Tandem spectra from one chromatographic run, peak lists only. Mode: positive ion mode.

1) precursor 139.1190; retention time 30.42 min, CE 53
92.111 (100), 92.002 (53), 121.040 (47), 98.060 (45), 93.045 (30)

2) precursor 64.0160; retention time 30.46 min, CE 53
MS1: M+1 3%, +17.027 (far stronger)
64.018 (100), 54.611 (58), 54.496 (51), 52.015 (51), 52.500 (49)

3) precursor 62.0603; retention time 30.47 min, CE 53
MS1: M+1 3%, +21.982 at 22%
62.060 (100)

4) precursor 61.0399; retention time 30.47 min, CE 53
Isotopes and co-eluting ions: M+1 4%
61.040 (100), 52.350 (12)

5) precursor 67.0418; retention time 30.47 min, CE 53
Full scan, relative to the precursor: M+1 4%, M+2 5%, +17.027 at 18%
50.109 (100)

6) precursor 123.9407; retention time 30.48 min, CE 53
77.091 (100), 59.068 (26), 67.049 (21), 53.033 (17)

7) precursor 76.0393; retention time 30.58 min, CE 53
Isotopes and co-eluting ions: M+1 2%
58.066 (100), 62.352 (22), 72.175 (20), 66.050 (18), 54.756 (18)

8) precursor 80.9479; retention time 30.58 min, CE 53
54.034 (100), 53.998 (50), 67.029 (2)

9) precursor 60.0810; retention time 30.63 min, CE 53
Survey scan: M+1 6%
60.081 (100), 60.045 (6)

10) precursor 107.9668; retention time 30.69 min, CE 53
63.000 (100), 65.474 (21), 98.762 (17), 62.462 (16)

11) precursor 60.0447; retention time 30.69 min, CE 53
60.081 (100), 60.045 (6)

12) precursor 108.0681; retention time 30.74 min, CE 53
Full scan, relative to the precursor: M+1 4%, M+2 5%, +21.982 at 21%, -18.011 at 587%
63.000 (100), 72.081 (27), 63.937 (20)

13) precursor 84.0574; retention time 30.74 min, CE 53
56.050 (100), 58.414 (29), 70.181 (27), 53.459 (22), 52.555 (22)

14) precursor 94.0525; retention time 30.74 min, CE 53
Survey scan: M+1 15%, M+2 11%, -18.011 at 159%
52.019 (100), 82.962 (89), 92.001 (86), 94.053 (84)

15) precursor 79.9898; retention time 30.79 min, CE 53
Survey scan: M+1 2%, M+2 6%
61.563 (100), 61.165 (88), 73.445 (86), 72.580 (85), 70.047 (82)

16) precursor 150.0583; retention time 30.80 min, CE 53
56.050 (100), 61.011 (92), 104.053 (71), 133.032 (29)

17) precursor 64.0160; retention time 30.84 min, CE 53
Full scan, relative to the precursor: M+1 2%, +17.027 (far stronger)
64.018 (100), 61.685 (55), 57.397 (51)

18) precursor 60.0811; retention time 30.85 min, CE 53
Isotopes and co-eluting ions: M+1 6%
53.117 (100), 56.042 (93)

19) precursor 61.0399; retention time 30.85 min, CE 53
61.040 (100), 53.663 (15), 55.174 (14)

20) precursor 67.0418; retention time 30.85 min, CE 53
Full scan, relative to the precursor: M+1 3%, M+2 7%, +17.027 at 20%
54.000 (100)

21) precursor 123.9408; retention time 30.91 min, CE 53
77.091 (100), 59.068 (60), 72.978 (25)

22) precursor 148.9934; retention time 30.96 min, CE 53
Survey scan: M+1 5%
94.115 (100), 92.004 (93), 84.400 (88), 90.451 (88), 80.154 (86), 139.407 (85), 85.825 (85), 57.685 (82), 68.430 (79)

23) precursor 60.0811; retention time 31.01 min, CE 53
60.081 (100), 60.045 (6)

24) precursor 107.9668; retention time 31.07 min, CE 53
63.000 (100), 72.081 (28), 80.026 (28), 106.028 (20), 88.949 (20), 87.878 (19), 60.089 (19)

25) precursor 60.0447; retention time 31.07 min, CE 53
60.081 (100), 60.045 (6)

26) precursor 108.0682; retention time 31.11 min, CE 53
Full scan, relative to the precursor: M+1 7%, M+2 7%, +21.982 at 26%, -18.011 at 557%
63.000 (100), 72.081 (26), 67.042 (24)

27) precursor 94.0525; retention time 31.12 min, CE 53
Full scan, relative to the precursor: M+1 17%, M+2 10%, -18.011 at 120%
52.019 (100), 88.522 (73), 86.271 (63), 78.700 (54), 74.581 (52), 92.353 (52), 60.259 (50), 55.177 (49), 55.713 (47), 52.217 (43)

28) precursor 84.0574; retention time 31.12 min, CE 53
56.050 (100), 63.287 (35), 60.403 (31), 77.275 (31), 76.579 (30)

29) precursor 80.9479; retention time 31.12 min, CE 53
54.034 (100), 53.998 (53), 67.029 (2)

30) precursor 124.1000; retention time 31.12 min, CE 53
77.091 (100), 79.054 (44), 92.000 (41), 102.084 (39), 93.096 (33)

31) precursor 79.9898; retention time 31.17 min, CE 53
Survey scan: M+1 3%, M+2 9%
68.369 (100), 68.253 (99), 68.257 (92), 50.814 (73)

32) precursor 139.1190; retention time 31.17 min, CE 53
92.110 (100), 121.040 (99), 98.060 (90), 92.002 (61), 70.065 (30)

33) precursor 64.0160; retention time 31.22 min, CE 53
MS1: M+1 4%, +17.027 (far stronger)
64.018 (100), 62.823 (88)

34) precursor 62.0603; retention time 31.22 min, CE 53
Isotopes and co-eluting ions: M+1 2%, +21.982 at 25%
62.060 (100), 60.444 (16), 54.229 (15), 55.187 (14)

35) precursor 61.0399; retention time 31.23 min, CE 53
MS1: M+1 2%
61.084 (100), 61.040 (76)

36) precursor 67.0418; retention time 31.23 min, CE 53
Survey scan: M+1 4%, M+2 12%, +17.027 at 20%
56.949 (100), 57.118 (98), 50.429 (92)

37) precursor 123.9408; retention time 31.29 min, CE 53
77.091 (100), 83.994 (26), 59.068 (25)

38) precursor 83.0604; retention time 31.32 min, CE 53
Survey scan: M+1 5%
83.060 (100), 53.740 (54)

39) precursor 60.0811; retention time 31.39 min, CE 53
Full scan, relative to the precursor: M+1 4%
60.081 (100), 60.045 (7)

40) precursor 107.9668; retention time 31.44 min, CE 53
63.000 (100), 67.042 (26), 92.950 (21)

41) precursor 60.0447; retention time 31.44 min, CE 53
60.081 (100), 60.045 (6)

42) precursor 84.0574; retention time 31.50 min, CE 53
56.050 (100), 53.983 (33)

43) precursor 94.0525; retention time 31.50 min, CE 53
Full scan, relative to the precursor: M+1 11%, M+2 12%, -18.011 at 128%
92.003 (100), 52.019 (50), 75.045 (27)

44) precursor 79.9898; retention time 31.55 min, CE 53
71.680 (100), 63.129 (93), 50.769 (87)

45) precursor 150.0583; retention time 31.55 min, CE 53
56.050 (100), 61.011 (74), 104.053 (56), 140.991 (21)

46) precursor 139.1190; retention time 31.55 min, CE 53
92.110 (100), 98.060 (69), 121.040 (67), 92.004 (50), 92.000 (36), 93.045 (36), 120.098 (29)

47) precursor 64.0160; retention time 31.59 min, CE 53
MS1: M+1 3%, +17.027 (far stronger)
64.018 (100), 59.193 (78), 54.297 (77), 57.309 (75)

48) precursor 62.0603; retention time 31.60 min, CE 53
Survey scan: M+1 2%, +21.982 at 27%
62.060 (100), 56.806 (13), 59.008 (13)

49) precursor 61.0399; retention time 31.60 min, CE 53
61.040 (100), 55.831 (23), 52.031 (17), 56.445 (16)

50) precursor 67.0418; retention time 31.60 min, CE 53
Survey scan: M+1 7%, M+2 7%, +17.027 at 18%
67.042 (100), 50.389 (90), 52.848 (77)

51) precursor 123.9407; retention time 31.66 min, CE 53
77.091 (100), 92.004 (38), 79.054 (35), 115.870 (27)

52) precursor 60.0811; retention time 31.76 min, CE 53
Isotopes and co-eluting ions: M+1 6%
60.081 (100), 60.045 (6)

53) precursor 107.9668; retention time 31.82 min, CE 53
63.000 (100), 66.034 (24), 65.016 (19)

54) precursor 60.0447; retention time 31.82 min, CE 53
60.081 (100), 60.045 (6)

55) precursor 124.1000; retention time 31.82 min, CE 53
77.091 (100), 68.433 (21), 75.802 (20), 57.285 (20), 58.273 (20)

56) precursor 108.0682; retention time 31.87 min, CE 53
63.000 (100), 66.034 (37), 92.003 (32), 72.081 (30)

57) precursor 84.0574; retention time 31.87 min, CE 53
56.050 (100)

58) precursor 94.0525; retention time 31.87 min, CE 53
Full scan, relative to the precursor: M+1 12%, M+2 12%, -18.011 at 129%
52.019 (100), 92.000 (75), 62.879 (70), 63.638 (65), 50.481 (62), 90.463 (61), 73.232 (60), 57.844 (53)

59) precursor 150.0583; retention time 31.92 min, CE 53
61.011 (100), 56.050 (90), 104.053 (63), 105.953 (19)

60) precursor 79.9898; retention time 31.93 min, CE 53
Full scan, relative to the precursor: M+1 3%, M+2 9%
69.567 (100), 74.474 (99), 70.800 (88)

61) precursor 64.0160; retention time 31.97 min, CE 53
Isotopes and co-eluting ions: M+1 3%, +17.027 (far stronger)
64.018 (100), 55.297 (91), 53.629 (89), 54.033 (84), 53.677 (81)

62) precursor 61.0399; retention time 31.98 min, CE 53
61.040 (100), 58.810 (15), 54.364 (15), 51.512 (13)

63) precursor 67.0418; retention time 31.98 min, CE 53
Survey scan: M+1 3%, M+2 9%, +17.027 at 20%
67.029 (100), 66.034 (58), 67.037 (13)

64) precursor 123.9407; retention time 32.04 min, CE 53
77.091 (100), 59.068 (43), 92.004 (30), 85.943 (23), 100.039 (21), 110.070 (21)

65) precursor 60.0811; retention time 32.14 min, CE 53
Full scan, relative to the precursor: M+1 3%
60.081 (100), 60.045 (6)

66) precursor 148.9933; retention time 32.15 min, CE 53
127.473 (100), 62.386 (93), 74.012 (90), 120.223 (90), 136.330 (89), 92.001 (86), 140.557 (82), 72.949 (79)

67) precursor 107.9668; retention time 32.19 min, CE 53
63.000 (100), 63.635 (17), 52.679 (16), 54.787 (15), 59.207 (15)

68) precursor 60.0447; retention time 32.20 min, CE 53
60.081 (100), 60.045 (7)

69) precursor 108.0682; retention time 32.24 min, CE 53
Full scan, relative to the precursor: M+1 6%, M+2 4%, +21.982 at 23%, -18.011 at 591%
63.000 (100), 72.081 (27), 86.074 (26)

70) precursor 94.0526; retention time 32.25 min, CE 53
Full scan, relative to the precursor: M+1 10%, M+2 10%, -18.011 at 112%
52.019 (100), 69.081 (59), 53.055 (53)

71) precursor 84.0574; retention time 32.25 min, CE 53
56.050 (100), 65.031 (30)

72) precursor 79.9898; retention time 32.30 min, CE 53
58.481 (100)

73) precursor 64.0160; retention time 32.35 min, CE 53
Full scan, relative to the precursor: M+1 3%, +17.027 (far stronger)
64.018 (100)

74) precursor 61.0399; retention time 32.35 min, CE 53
61.040 (100), 52.052 (15), 50.395 (15)

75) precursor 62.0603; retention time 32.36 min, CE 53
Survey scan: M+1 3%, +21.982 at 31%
62.060 (100)

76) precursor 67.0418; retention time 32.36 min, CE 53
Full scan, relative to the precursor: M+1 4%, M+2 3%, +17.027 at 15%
65.529 (100), 61.872 (93), 51.201 (86), 61.017 (83), 57.180 (79), 51.745 (73)

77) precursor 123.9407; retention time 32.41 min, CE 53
77.091 (100), 63.055 (26), 79.054 (22), 80.882 (21), 80.072 (18)

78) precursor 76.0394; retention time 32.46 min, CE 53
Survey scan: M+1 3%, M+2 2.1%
58.065 (100), 69.100 (25), 68.716 (20)

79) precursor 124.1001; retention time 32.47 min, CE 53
77.091 (100), 59.068 (32), 58.084 (21)

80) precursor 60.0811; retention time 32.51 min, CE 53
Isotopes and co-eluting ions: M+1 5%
60.081 (100), 60.045 (6)

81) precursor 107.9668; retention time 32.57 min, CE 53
63.000 (100), 79.995 (29), 63.900 (24)

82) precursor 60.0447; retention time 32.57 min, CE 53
60.081 (100), 60.045 (6)

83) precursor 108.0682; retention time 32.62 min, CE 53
63.000 (100), 92.002 (23), 62.971 (18)

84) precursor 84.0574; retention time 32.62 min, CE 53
56.050 (100), 54.939 (27)

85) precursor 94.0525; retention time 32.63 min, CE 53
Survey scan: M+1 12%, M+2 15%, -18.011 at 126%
92.003 (100), 61.174 (86), 75.033 (79), 74.810 (75), 75.530 (73)

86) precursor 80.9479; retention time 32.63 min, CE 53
54.034 (100), 53.998 (48), 52.379 (2), 74.125 (2), 50.833 (2)

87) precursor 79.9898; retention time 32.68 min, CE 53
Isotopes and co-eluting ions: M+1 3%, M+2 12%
68.341 (100), 66.608 (84), 58.525 (82)

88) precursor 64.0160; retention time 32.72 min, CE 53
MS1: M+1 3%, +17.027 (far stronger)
64.018 (100), 60.280 (54), 56.841 (46)

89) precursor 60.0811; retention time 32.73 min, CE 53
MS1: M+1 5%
53.784 (100)

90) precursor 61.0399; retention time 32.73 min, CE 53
61.040 (100), 50.536 (18), 56.012 (17)

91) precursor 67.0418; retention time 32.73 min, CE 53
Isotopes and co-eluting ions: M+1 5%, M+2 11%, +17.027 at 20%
64.137 (100), 51.756 (87), 56.888 (85)

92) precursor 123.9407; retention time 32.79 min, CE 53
77.091 (100), 92.003 (54), 79.054 (29), 59.068 (25)

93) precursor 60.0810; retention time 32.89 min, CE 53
60.081 (100), 60.045 (7)

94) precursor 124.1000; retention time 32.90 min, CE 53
77.091 (100), 79.055 (37), 59.068 (25), 58.941 (21)

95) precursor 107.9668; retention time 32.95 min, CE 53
63.000 (100), 61.295 (28), 91.629 (26), 99.759 (26), 69.549 (25)

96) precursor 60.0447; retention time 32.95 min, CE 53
60.081 (100), 60.045 (8)

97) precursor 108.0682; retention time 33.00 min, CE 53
63.000 (100), 91.697 (30), 76.754 (28), 52.736 (24)

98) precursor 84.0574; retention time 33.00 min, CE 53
56.050 (100), 53.003 (27), 51.040 (24)

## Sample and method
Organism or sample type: Mus musculus
Acquired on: Thermo Q Exactive Orbitrap
Time: 4 h after injection
Treatment: intracerebroventricular leptin
Material: duodenum intestinal content
Dose: 3 µg per mouse
Sample: treatment group: Leptin; sample source: Intestinal content
Dataset: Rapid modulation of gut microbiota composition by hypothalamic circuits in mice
